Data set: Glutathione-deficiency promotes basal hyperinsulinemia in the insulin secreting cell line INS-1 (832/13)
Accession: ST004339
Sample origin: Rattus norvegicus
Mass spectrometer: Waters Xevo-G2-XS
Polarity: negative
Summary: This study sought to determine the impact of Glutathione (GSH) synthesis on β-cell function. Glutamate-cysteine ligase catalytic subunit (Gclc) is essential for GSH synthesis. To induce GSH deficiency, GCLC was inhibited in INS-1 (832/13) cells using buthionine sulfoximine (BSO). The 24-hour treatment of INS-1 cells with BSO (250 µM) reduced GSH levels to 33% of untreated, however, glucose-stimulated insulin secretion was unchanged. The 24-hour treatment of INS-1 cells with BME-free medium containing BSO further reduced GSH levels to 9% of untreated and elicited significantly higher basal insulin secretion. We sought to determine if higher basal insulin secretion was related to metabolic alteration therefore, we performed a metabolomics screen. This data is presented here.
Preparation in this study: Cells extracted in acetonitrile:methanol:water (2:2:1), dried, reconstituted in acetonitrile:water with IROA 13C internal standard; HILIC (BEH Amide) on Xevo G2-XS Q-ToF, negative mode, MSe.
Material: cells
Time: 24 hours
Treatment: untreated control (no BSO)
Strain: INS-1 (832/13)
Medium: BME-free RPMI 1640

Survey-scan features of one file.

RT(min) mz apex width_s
6.23 382.100 7.2e3 3
6.23 391.100 5.6e3 3
6.23 150.022 4.9e3 3
6.24 274.177 4.3e4 3
6.24 270.066 2.0e4 3
6.24 359.152 9.8e3 3
6.24 240.127 6.3e3 3
6.25 320.092 6.4e3 3
6.25 256.060 5.9e3 3
6.25 117.017 4.3e4 3
6.25 121.031 1.6e4 2
6.25 436.227 6.5e3 3
6.25 322.068 5.0e3 3
6.26 473.114 6.1e3 3
6.26 232.925 4.9e3 3
6.26 398.124 4.7e3 3
6.26 321.054 5.5e3 2
6.27 172.957 1.9e4 8
6.27 236.076 1.4e4 4
6.27 116.034 1.0e4 3
6.28 154.946 1.1e4 8
6.28 628.332 9.8e3 3
6.28 196.993 6.7e3 8
6.29 566.196 1.9e4 4
6.29 627.329 6.1e3 3
6.29 520.218 1.2e4 4
6.29 470.189 5.1e3 3
6.30 441.164 1.1e4 3
6.30 238.094 6.6e3 11
6.30 519.212 6.5e3 3
6.30 440.161 6.2e3 3
6.30 313.113 6.2e3 3
6.30 302.060 6.1e3 4
6.30 427.145 5.4e3 3
6.30 588.228 4.8e3 4
6.30 430.141 4.8e3 4
6.30 188.055 4.0e4 2
6.30 391.123 2.5e4 3
6.30 414.138 1.7e4 4
6.30 507.214 5.6e3 4
6.30 317.081 5.4e3 3
6.30 170.044 4.9e3 3
6.31 498.212 4.9e4 3
6.31 388.122 4.6e4 3
6.31 398.149 3.3e4 3
6.31 308.118 3.0e4 2
6.31 457.156 2.3e4 3
6.31 351.141 2.1e4 3
6.31 589.236 2.0e4 4
6.31 127.050 1.9e4 8
6.31 385.133 1.7e4 3
6.31 390.120 1.5e4 3
6.31 387.117 1.3e4 3
6.31 458.188 1.2e4 3
6.31 497.209 1.1e4 3
6.31 413.375 9.4e3 2
6.31 508.215 8.2e3 4
6.31 410.158 5.7e3 3
6.31 229.082 5.6e3 2
6.31 590.242 6.2e4 4
6.31 399.154 6.0e4 3
6.31 411.163 3.9e4 3
6.31 571.238 2.0e4 3
6.31 397.145 8.6e3 3
6.31 247.093 5.1e3 8
6.32 620.238 5.7e3 3
6.32 309.118 5.3e3 4
6.32 344.104 5.0e3 3
6.32 386.118 1.0e4 3
6.32 222.098 8.8e3 3
6.32 530.211 7.6e3 3
6.32 434.142 5.8e3 2
6.32 314.099 5.5e3 3
6.32 299.091 5.3e3 3
6.32 348.089 5.1e3 3
6.33 596.192 1.3e4 3
6.33 506.159 1.1e4 3
6.33 529.207 4.9e3 3
6.33 94.979 9.3e3 19
6.33 555.166 6.4e3 2
6.33 301.068 5.6e3 3
6.34 301.072 4.6e3 3
6.35 376.100 1.5e4 7
6.35 176.055 2.0e4 6
6.35 642.247 1.7e4 2
6.35 293.098 1.5e4 3
6.35 596.204 1.4e4 4
6.35 641.246 1.3e4 2
6.35 435.125 1.2e4 4
6.35 324.094 1.0e4 3
6.35 466.172 5.0e3 3
6.35 640.241 4.6e3 2
6.36 500.199 4.3e4 2
6.36 245.076 1.2e4 1
6.36 259.093 9.6e3 8
6.36 104.034 8.7e3 6
6.36 299.098 7.0e3 4
6.36 328.115 5.0e3 3
6.36 457.120 4.9e3 2
6.36 280.105 5.7e4 3
6.36 168.026 3.9e4 5
6.36 101.023 5.0e3 5
6.36 314.102 4.9e3 3
6.37 241.083 1.2e4 3
6.37 359.044 1.1e4 5
6.37 244.061 7.2e3 2
6.37 146.845 4.1e4 3
6.37 337.062 2.0e4 4
6.37 380.058 1.4e4 6
6.37 331.056 7.5e3 3
6.37 572.078 6.4e3 3
6.37 150.058 5.4e3 3
6.37 369.142 5.2e3 3
6.37 206.012 4.7e3 3
6.38 151.061 3.8e4 3
6.38 128.296 2.7e4 2
6.38 146.382 1.3e4 1
6.38 133.050 1.1e4 3
6.38 427.146 8.8e3 3
6.38 586.175 7.5e3 3
6.38 268.048 5.4e3 3
6.38 106.068 4.6e3 3
6.39 445.369 4.2e4 2
6.39 290.089 2.7e4 3
6.39 445.542 1.2e4 2
6.39 401.203 8.6e3 1
6.39 407.167 8.3e3 3
6.39 200.057 6.6e3 3
6.39 186.076 6.0e3 3
6.39 291.087 5.3e3 3
6.39 640.168 4.8e3 2
6.39 170.045 6.7e4 2
6.39 545.212 3.1e4 3
6.39 144.065 1.8e4 3
6.39 246.097 1.5e4 2
6.39 349.070 1.1e4 3
6.39 308.417 1.1e4 1
6.39 218.070 9.9e3 2
6.39 126.054 7.6e3 3
6.39 325.184 7.6e3 10
6.39 1030.029 6.2e3 3
6.40 180.086 5.7e4 3
6.40 476.150 4.1e4 3
6.40 307.432 3.5e4 2
6.40 637.217 2.5e4 2
6.40 143.081 1.4e4 3
6.40 498.131 9.9e3 3
6.40 517.177 6.1e3 3
6.40 355.116 4.7e3 2
6.40 263.123 2.3e4 3
6.40 130.048 8.6e3 2
6.41 174.040 6.7e4 3
6.41 391.092 4.4e4 2
6.41 405.161 1.1e4 3
6.41 566.182 6.4e3 3
6.41 850.166 5.0e3 3
6.41 275.086 1.6e4 3
6.41 305.098 7.4e3 5
6.41 424.578 6.5e3 3
6.41 333.059 5.5e3 4
6.41 413.077 5.2e3 2
6.41 421.079 5.2e3 3
6.41 286.061 5.0e3 7
6.42 116.034 1.5e4 3
6.42 495.160 4.8e3 4
6.43 367.105 3.5e4 3
6.43 412.145 2.1e4 3
6.43 366.109 7.7e3 2
6.43 406.120 4.6e3 8
6.44 267.110 1.8e4 3
6.44 301.064 1.5e4 1
6.45 784.151 2.3e4 2
6.45 471.267 1.0e4 3
6.45 315.099 7.0e3 4
6.45 306.077 4.5e4 3
6.45 293.099 2.1e4 3
6.45 214.070 1.3e4 7
6.45 462.133 8.6e3 4
6.45 173.055 8.0e3 2
6.46 263.076 5.5e3 3
6.47 448.113 5.8e4 7
6.47 132.295 4.7e4 2
6.47 114.018 4.3e4 3
6.47 262.078 2.9e4 3
6.47 132.790 7.7e3 2
6.47 286.103 6.2e3 1
6.47 513.229 4.8e3 2
6.47 309.030 1.1e4 4
6.47 136.042 6.7e3 3
6.48 320.987 7.5e3 5
6.48 331.013 7.4e3 5
6.48 784.432 5.4e3 3
6.48 154.012 6.3e3 8
6.49 191.019 7.4e3 6
6.49 323.109 7.4e3 3
6.50 252.091 1.7e4 2
6.50 562.333 1.4e4 2
6.50 251.088 7.6e3 2
6.50 364.119 5.6e4 2
6.50 572.080 2.1e4 2
